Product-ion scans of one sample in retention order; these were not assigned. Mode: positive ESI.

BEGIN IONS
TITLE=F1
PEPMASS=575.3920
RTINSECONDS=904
160.012 11
280.165 11
312.322 13
333.863 11
338.167 12
353.186 11
387.935 49
505.310 14
505.339 18
530.382 12
575.390 100
END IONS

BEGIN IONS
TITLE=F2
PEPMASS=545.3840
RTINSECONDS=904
177.015 12
208.960 9
291.923 9
366.151 8
464.947 10
484.270 8
484.308 9
496.512 11
499.080 8
535.112 8
545.385 100
END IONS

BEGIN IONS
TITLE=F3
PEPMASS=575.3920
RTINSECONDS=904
161.012 23
215.066 24
247.060 46
339.852 46
405.216 27
541.473 100
566.513 23
END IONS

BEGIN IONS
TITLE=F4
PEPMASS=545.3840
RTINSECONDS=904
162.119 10
257.102 11
267.119 10
339.253 10
373.181 9
455.245 12
527.305 9
545.388 100
END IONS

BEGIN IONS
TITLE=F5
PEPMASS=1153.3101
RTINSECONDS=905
191.940 18
371.117 19
621.501 19
716.933 19
790.313 20
811.533 21
836.611 31
867.048 24
875.251 53
1034.230 19
1087.200 18
1112.882 18
1153.322 100
END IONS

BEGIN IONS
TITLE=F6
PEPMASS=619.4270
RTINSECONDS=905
201.064 33
223.969 51
258.956 93
311.148 100
431.071 35
433.095 51
560.590 44
609.520 33
END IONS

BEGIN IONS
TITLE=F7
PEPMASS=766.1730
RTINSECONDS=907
215.001 7
285.042 5
287.056 5
291.173 4
365.190 3
368.919 3
452.306 13
467.385 3
485.064 3
598.325 8
643.933 3
654.415 3
683.983 5
684.981 4
766.175 100
END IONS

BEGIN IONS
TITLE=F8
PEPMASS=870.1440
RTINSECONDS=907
146.999 4
526.890 3
612.971 8
639.868 4
661.920 4
824.565 5
870.140 100
END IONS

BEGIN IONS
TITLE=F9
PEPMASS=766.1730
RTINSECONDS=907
275.158 4
291.061 5
339.335 5
468.397 17
509.107 11
519.137 7
551.492 8
621.064 10
681.271 5
742.855 5
766.173 100
END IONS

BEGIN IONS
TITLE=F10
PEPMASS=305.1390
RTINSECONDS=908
132.990 56
147.120 100
217.041 26
221.021 32
223.979 43
265.017 57
270.994 28
END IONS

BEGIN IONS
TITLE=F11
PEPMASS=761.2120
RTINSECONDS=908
221.083 28
281.053 100
282.054 59
283.045 28
283.055 50
284.047 15
356.080 24
417.036 19
429.078 14
430.086 24
431.083 17
431.100 39
432.082 16
432.103 32
505.116 80
506.092 18
506.126 21
761.207 14
END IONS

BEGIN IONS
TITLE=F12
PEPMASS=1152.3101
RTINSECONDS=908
564.395 9
615.276 9
619.304 6
995.822 8
1119.316 6
1152.301 100
END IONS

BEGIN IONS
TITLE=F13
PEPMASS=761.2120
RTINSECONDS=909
221.085 45
223.083 25
281.049 72
281.063 57
282.049 47
283.053 56
284.055 25
355.076 26
416.037 27
430.091 41
431.078 31
432.090 39
504.106 42
505.105 21
505.125 40
506.104 97
506.119 46
761.223 100
END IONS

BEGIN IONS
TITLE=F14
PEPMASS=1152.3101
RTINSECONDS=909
432.099 31
449.129 75
606.441 31
654.156 20
667.050 18
740.850 19
940.117 18
1069.099 37
1112.850 18
1152.325 100
END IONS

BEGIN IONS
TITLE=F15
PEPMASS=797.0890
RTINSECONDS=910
301.167 44
408.759 31
426.817 30
453.158 31
504.305 30
714.977 33
734.977 34
757.596 100
770.502 31
END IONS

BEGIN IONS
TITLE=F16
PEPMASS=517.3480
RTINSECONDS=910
199.138 29
206.011 31
219.094 31
263.200 100
277.143 40
281.047 26
311.173 28
367.137 26
500.327 38
END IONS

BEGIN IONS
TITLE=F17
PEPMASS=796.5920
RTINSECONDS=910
62.935 5
239.151 7
298.946 5
353.050 5
574.905 9
674.153 24
712.908 7
714.934 8
756.354 7
768.069 6
768.429 5
768.483 5
786.336 5
796.593 100
END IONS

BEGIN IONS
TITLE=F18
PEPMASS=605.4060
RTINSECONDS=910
221.137 7
259.163 6
365.214 8
522.944 6
577.336 5
605.409 100
END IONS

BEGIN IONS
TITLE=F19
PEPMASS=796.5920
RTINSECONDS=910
381.204 6
545.524 9
622.895 8
636.850 5
683.599 8
717.928 6
722.378 8
791.797 5
796.582 100
END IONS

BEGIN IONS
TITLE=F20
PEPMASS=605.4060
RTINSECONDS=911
239.157 51
251.075 54
354.975 94
359.162 100
468.920 63
559.467 74
587.269 100
588.420 60
END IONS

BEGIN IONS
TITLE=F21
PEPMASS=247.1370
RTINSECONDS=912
107.061 13
124.087 100
148.084 13
148.093 6
148.100 9
165.116 10
201.055 5
END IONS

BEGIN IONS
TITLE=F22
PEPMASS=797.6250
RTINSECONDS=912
161.017 5
229.083 7
331.072 9
615.806 7
628.914 5
683.436 5
713.606 7
715.947 5
750.626 5
770.520 7
797.628 100
END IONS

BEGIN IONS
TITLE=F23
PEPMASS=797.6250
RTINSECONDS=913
521.596 3
621.889 3
659.467 3
707.484 9
712.446 7
735.671 4
769.528 3
797.626 100
END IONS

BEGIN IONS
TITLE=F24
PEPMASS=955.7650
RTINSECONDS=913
197.225 3
276.923 3
281.063 3
386.309 4
544.586 4
565.250 3
569.992 3
657.488 3
712.764 4
737.506 4
760.532 4
779.515 5
955.758 100
END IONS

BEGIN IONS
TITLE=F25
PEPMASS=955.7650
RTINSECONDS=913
328.916 58
345.028 79
411.122 61
623.162 73
751.917 61
768.639 58
776.044 55
813.249 100
937.681 61
END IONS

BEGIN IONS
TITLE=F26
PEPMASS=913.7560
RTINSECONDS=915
399.213 4
443.058 6
506.457 5
659.095 4
763.709 4
896.534 4
913.750 100
END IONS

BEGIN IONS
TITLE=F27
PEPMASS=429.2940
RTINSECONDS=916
107.959 36
125.018 36
131.073 52
158.967 76
214.128 60
215.066 38
215.130 36
226.957 66
234.151 36
261.136 42
277.138 42
388.194 46
388.319 40
412.294 100
END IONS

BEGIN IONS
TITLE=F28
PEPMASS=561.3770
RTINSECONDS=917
226.977 91
373.758 100
543.440 52
END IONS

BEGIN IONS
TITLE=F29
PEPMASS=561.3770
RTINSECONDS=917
107.961 45
260.170 45
291.203 100
332.275 77
448.108 61
480.985 41
489.429 48
498.269 41
521.504 61
529.183 64
545.560 64
550.903 50
END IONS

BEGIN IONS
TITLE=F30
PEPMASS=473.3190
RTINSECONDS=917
123.946 8
128.993 7
173.080 17
232.911 8
259.138 8
288.125 10
303.136 9
320.044 8
446.254 10
473.326 100
END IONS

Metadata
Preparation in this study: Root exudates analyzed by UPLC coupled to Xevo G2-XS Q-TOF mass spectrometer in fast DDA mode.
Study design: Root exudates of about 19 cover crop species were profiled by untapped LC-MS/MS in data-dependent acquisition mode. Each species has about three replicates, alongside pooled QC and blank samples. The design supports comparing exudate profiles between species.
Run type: pooled QC
Title: CoverCrop RootExudates LCMS/MS DDA
Keywords: cover crops
